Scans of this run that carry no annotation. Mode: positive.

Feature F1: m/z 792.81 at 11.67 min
m/z	intensidade
664.487	11
665.489	9
718.636	9
719.514	14
732.501	19
733.508	17
748.575	24
749.478	21
756.574	16
757.561	9
760.489	100
761.518	62
774.537	76
775.485	47

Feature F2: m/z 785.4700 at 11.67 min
m/z	intensidade
657.420	9
697.529	12
709.506	10
711.640	14
723.487	17
725.483	25
735.517	8
741.476	28
752.794	14
753.483	100
755.515	9
757.464	9
766.831	21
767.545	62

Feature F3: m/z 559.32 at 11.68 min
m/z	intensidade
457.379	10
471.259	9
481.403	7
483.299	14
485.371	13
497.249	15
499.367	24
513.392	11
515.266	50
527.278	100
528.294	10
529.462	10
541.260	77
542.402	8

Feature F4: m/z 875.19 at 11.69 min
m/z	intensidade
747.567	17
801.603	19
813.536	17
814.622	16
815.609	19
830.524	28
831.484	25
838.562	14
839.617	16
842.491	100
843.473	98
845.526	14
856.545	80
857.606	72

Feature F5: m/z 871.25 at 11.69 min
m/z	intensidade
743.637	19
796.616	17
797.588	23
809.538	14
810.670	25
811.614	21
826.510	20
827.604	26
834.468	20
835.549	23
838.460	100
839.480	99
852.536	63
853.583	67

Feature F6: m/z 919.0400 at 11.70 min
m/z	intensidade
790.384	18
831.571	10
844.669	11
857.542	12
858.732	17
859.539	12
874.484	31
875.587	19
882.663	19
883.580	12
886.630	100
887.600	57
900.514	57
901.536	51

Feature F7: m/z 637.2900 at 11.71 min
m/z	intensidade
509.471	11
561.404	7
563.350	14
575.402	13
576.368	9
577.376	21
587.350	8
592.590	15
593.420	30
601.355	14
604.594	46
605.412	100
618.428	28
619.386	68

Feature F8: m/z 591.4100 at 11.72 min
m/z	intensidade
459.243	7
463.422	7
503.379	12
515.515	9
517.399	22
529.336	20
531.321	28
545.349	6
547.345	34
555.369	11
559.327	100
560.384	11
561.397	7
573.470	69

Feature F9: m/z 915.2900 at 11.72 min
m/z	intensidade
786.712	15
840.512	18
841.508	14
852.616	16
853.509	13
855.526	18
870.556	27
871.672	27
878.561	18
879.523	19
882.569	100
883.545	85
896.561	67
897.483	67

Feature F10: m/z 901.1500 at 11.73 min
m/z	intensidade
772.505	12
826.670	14
827.587	16
840.706	20
841.558	19
856.695	25
857.569	26
864.537	15
865.536	14
868.430	100
869.529	79
871.683	13
882.537	63
883.488	67

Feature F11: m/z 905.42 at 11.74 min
m/z	intensidade
829.596	12
831.560	17
843.463	16
844.624	13
845.546	21
860.489	11
861.511	31
869.545	11
872.521	56
873.547	100
874.631	11
875.601	10
886.651	42
887.606	68

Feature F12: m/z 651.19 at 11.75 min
m/z	intensidade
523.477	11
563.391	9
575.393	11
577.478	17
589.395	17
590.512	11
591.401	24
606.317	17
607.417	35
615.423	11
618.312	66
619.383	100
632.420	46
633.436	71

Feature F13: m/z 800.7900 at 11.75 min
m/z	intensidade
655.493	14
673.482	21
727.439	19
738.607	16
740.429	18
741.502	25
756.532	18
757.533	27
764.591	20
765.439	16
768.447	100
769.560	85
782.493	74
783.523	52

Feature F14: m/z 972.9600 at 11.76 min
m/z	intensidade
844.545	19
845.555	12
899.643	9
911.778	11
913.476	17
922.658	11
928.539	25
929.661	24
936.022	9
936.675	13
940.501	100
941.570	62
954.536	69
955.542	46

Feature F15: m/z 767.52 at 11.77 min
m/z	intensidade
639.505	7
693.594	14
705.523	14
707.476	14
717.323	5
721.422	5
723.425	26
724.480	5
731.441	15
735.399	100
736.494	6
737.571	7
749.345	61
750.490	13

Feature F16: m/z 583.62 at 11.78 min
m/z	intensidade
451.289	10
479.354	10
495.424	10
507.475	9
509.376	22
521.389	14
523.421	38
539.366	31
547.490	13
551.314	100
552.428	19
553.382	10
565.330	71
566.457	22

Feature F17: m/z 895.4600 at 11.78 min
m/z	intensidade
767.383	13
819.414	9
820.475	12
821.563	24
833.408	14
835.537	21
850.560	13
851.514	26
862.736	49
863.538	100
864.428	10
865.503	11
876.820	36
877.600	68

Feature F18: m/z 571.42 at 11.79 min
m/z	intensidade
483.546	8
495.462	12
497.374	23
499.391	8
509.432	16
511.395	34
521.314	8
527.355	45
535.339	11
539.312	100
540.351	10
541.429	12
543.456	8
553.320	69

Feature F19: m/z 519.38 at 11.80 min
m/z	intensidade
391.370	8
415.373	7
431.342	10
443.400	8
445.207	17
457.354	16
459.333	20
469.210	6
475.404	40
483.271	10
487.288	100
488.340	10
501.271	75
502.421	10

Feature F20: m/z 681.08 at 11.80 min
m/z	intensidade
553.416	11
606.404	8
607.434	15
619.420	12
620.399	10
621.412	18
636.445	17
637.449	30
644.455	13
645.362	13
648.344	63
649.413	100
662.469	55
663.430	61

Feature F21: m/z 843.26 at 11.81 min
m/z	intensidade
715.526	18
768.482	14
769.422	17
781.483	19
782.473	13
783.495	25
798.598	23
799.576	26
806.508	12
807.500	19
810.533	79
811.507	100
824.515	70
825.501	68

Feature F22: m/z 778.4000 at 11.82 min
m/z	intensidade
650.492	9
703.521	14
704.473	17
716.471	10
717.535	14
718.371	20
733.652	20
734.484	23
742.604	9
745.506	67
746.470	100
747.392	12
759.460	37
760.561	65

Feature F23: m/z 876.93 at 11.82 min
m/z	intensidade
748.568	12
749.575	15
800.395	10
802.780	16
814.640	13
816.554	15
817.602	14
832.527	24
833.585	26
840.564	13
844.523	100
845.504	85
858.467	72
859.453	57

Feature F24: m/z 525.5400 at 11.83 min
m/z	intensidade
397.301	6
421.363	7
435.361	6
437.357	10
449.256	6
451.325	22
463.379	13
465.316	43
481.341	26
489.381	10
493.306	100
494.245	8
495.368	7
507.284	55

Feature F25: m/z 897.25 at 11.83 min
m/z	intensidade
822.593	17
823.530	20
835.635	12
836.553	14
837.451	21
852.447	26
853.576	24
860.533	13
861.568	12
864.580	100
865.510	74
867.705	15
878.505	66
879.468	63

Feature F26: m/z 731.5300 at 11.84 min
m/z	intensidade
603.525	13
643.483	6
657.411	13
667.497	6
669.393	13
671.468	18
681.431	11
687.306	32
688.389	6
695.436	15
699.400	100
700.426	14
713.434	61
714.438	11

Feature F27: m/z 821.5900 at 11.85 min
m/z	intensidade
677.595	7
693.476	13
745.445	8
747.419	21
757.399	8
759.502	13
761.531	23
777.469	35
785.507	15
789.415	100
790.466	10
791.566	12
803.479	88
804.505	13

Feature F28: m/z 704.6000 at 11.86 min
m/z	intensidade
427.247	16
431.320	17
557.196	30
631.398	17
644.521	16
645.462	18
660.430	38
661.393	28
668.345	19
669.478	16
672.419	100
673.403	80
686.480	78
687.423	56

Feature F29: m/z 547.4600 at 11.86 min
m/z	intensidade
419.373	5
443.325	8
445.396	6
459.292	11
471.325	9
473.285	15
485.333	15
487.351	21
503.376	46
511.388	7
515.312	100
519.302	8
529.361	58
530.432	7

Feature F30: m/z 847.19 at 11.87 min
m/z	intensidade
718.481	10
719.606	11
772.493	12
773.620	24
786.534	11
787.647	18
802.482	31
803.588	25
810.567	9
811.539	11
814.551	100
815.514	75
828.597	54
829.525	53

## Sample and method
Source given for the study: uncultured eukaryote
MS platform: LTQ XL
Preparation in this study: Seawater dissolved organic matter extracted on PPL resin, eluted with methanol; LTQ XL mass spectrometry.
Sample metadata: material: marine dissolved organic matter from seawater; method: LTQ XL; extract: PPL resin solid-phase extraction, methanol eluate; setting: pier seawater
Project: SIO Pierwater Marine DOM extract by PPL Resin
